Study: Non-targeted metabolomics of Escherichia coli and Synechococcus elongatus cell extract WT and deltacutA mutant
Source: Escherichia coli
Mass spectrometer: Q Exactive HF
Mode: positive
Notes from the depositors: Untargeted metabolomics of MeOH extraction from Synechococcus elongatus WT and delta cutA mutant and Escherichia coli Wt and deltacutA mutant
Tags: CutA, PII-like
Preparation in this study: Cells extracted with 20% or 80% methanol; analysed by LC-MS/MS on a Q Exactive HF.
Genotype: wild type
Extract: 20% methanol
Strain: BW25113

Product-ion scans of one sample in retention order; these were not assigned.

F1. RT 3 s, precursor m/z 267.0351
25-100%:
73.0473,91.0577,229.0011,252.9829
5-25%:
211.0271,225.0426,227.0221,248.9871,251.0038,265.0194,267.0347
0-5%:
59.0318,61.0109,75.0266,114.0735,192.9829,240.9470,247.0123

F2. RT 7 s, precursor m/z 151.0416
25-100%:
67.0550,69.0581,76.9981,81.0707,95.0496,95.0858,100.9361,109.0654,109.1010,145.0606,145.1108,151.0418

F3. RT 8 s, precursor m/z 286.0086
25-100%:
269.9754,271.9763,286.0103
5-25%:
97.0473,114.0697,186.1817,224.2411,270.9752

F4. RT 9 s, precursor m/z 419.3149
25-100%:
57.0705,71.0861,85.1017,149.0233
0-5%:
167.0319,407.3603

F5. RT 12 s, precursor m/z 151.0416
25-100%:
73.0475,81.0702,95.0860,100.9359,109.0647,151.0418

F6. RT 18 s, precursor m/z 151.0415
25-100%:
67.0542,73.0475,81.0701,93.0551,95.0858,100.9361,109.0650,109.1019,151.0418

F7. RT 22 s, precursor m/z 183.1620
25-100%:
74.0969
5-25%:
57.0705,90.9037,108.9141,116.9663,120.9137,138.9244,152.9399,164.9840
0-5%:
113.9637,126.9244,134.9298,146.9740,155.9751,159.9455,170.9772

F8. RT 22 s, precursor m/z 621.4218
25-100%:
74.0968,183.1621
5-25%:
147.1853,185.1586
0-5%:
96.9449,343.3876

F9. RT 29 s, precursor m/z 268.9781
25-100%:
268.9771
0-5%:
50.0257,73.0469,117.9371,149.0114,177.0056,195.0225,224.2608

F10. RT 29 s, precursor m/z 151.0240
25-100%:
81.0702,95.0860,109.0654,109.1008,133.0346,151.0243
5-25%:
100.9829,103.0244,105.0708

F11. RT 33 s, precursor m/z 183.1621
25-100%:
74.0969
5-25%:
57.0706,90.9036,108.9139,116.9660,120.9136,126.9247,138.9246,152.9395,164.9842
0-5%:
72.9377,80.9454,113.9639,132.9595,134.9294,142.9819,146.9734,155.9750,164.9396,170.9762

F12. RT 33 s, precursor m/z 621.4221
25-100%:
74.0970,183.1620
5-25%:
147.1851,185.1591,303.3119,303.3454
0-5%:
323.2320

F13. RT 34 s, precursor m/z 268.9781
25-100%:
268.9774
0-5%:
59.9905,91.0579,149.0119,162.8326,176.8997,177.0049,225.0297,228.9224

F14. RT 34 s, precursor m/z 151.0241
25-100%:
81.0707,95.0860,103.0249,109.1011,133.0346,151.0241

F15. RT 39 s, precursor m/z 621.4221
25-100%:
74.0969,183.1622
5-25%:
147.1854,185.1585,303.3267
0-5%:
148.1258,560.1732,572.2025

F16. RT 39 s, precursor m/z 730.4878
25-100%:
74.0970,183.1621
5-25%:
146.0705,147.1854,185.1595,223.1025
0-5%:
164.9706,580.6028

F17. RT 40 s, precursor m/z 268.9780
25-100%:
268.9772
0-5%:
51.9477,73.0474,114.0782,130.0658,131.0013,149.0118,177.0066,181.9883,224.2754

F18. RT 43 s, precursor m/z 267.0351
25-100%:
73.0474,91.0576,229.0010,252.9832
5-25%:
102.9033,116.9832,224.2533,240.9461,265.0187,267.0315

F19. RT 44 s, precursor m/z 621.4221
25-100%:
74.0969,183.1624
5-25%:
147.1857,185.1594,303.3220
0-5%:
517.4080

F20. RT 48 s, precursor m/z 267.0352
25-100%:
73.0474,91.0577,229.0010
5-25%:
122.1585,175.1995,227.0235,240.9449,252.9824,265.0202,267.0313

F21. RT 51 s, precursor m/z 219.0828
25-100%:
159.0504,177.0610,219.0827
5-25%:
62.9823,82.9453,86.9935
0-5%:
84.0811,86.0964,90.9768,166.1833,202.0563,203.1416

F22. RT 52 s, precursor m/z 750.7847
25-100%:
122.9245,242.9250,258.8992
5-25%:
106.9508,174.9377,190.9119,274.8730
0-5%:
90.9769,206.8857,226.9509,394.8744

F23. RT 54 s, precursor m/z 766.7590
25-100%:
122.9246,258.8991
5-25%:
106.9509,190.9118,206.8854,242.9255,274.8729
0-5%:
174.9378

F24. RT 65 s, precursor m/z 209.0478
25-100%:
128.1088,209.0481

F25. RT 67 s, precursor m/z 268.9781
25-100%:
268.9774
0-5%:
130.8626,224.2696

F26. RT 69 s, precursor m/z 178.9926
25-100%:
76.0221,116.0166
5-25%:
58.9957,59.0499,86.9903,118.9714,144.0111,162.0219,178.9921
0-5%:
62.9823,88.9976,119.0851,161.0960

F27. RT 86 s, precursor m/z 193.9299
25-100%:
135.0439,170.9135,188.9245,193.9297
5-25%:
58.0657,165.0648,165.9856
0-5%:
122.9225,170.9736

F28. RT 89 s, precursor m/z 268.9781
25-100%:
268.9773
5-25%:
219.1251
0-5%:
52.0124,85.0971,177.0067,255.2609

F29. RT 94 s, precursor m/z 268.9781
25-100%:
268.9770
5-25%:
220.2477
0-5%:
73.0469,85.0982,88.8682,121.0000,149.0117

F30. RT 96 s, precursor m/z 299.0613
25-100%:
299.0609
5-25%:
73.0473,218.0966,281.0504,283.0295,285.0288
0-5%:
55.0721,119.0367,235.1152,266.9980

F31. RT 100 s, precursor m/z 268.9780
25-100%:
268.9771
0-5%:
103.9759,201.8061,217.1051,224.2719

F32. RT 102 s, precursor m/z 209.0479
25-100%:
70.0657,84.0448,135.0229,181.0971
5-25%:
123.0231,153.0337,173.0387,185.9276,203.9375
0-5%:
82.0396,125.0705,133.0071,149.0379,161.0387,191.0486,207.0322

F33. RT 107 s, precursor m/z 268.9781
25-100%:
268.9774
5-25%:
216.8628,216.8896
0-5%:
91.0579,147.8502,149.0116,158.9679,177.0068

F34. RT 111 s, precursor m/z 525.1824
25-100%:
120.0445
5-25%:
59.9097,69.9658,218.0110,241.0784,427.4394

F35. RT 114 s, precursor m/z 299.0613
25-100%:
299.0614
5-25%:
73.0473,218.2183,266.9969,281.0512,283.0286,285.0294
0-5%:
61.0046,70.0905,83.8819,109.0279,221.0990,265.0247

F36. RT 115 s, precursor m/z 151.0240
25-100%:
98.9847,103.0242,109.0645,122.9842,133.0349,151.0242
5-25%:
73.9793,74.0363

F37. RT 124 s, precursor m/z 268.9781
25-100%:
268.9769
5-25%:
156.9971,168.9972
0-5%:
63.9460,162.1608

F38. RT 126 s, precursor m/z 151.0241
25-100%:
81.0702,98.9845,133.0347,151.0239
5-25%:
95.0856,109.0655,127.9132

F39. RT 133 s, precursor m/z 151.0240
25-100%:
57.0339,93.0706,98.9842,122.9840,133.0341,151.0240

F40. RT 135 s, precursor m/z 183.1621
25-100%:
74.0969
5-25%:
57.0705,116.9658,164.9846
0-5%:
72.0813,84.0446,90.9035,108.9141,113.9633,120.9143,134.9295,138.9245,146.9740,152.9401,155.9738,159.9449,170.9767
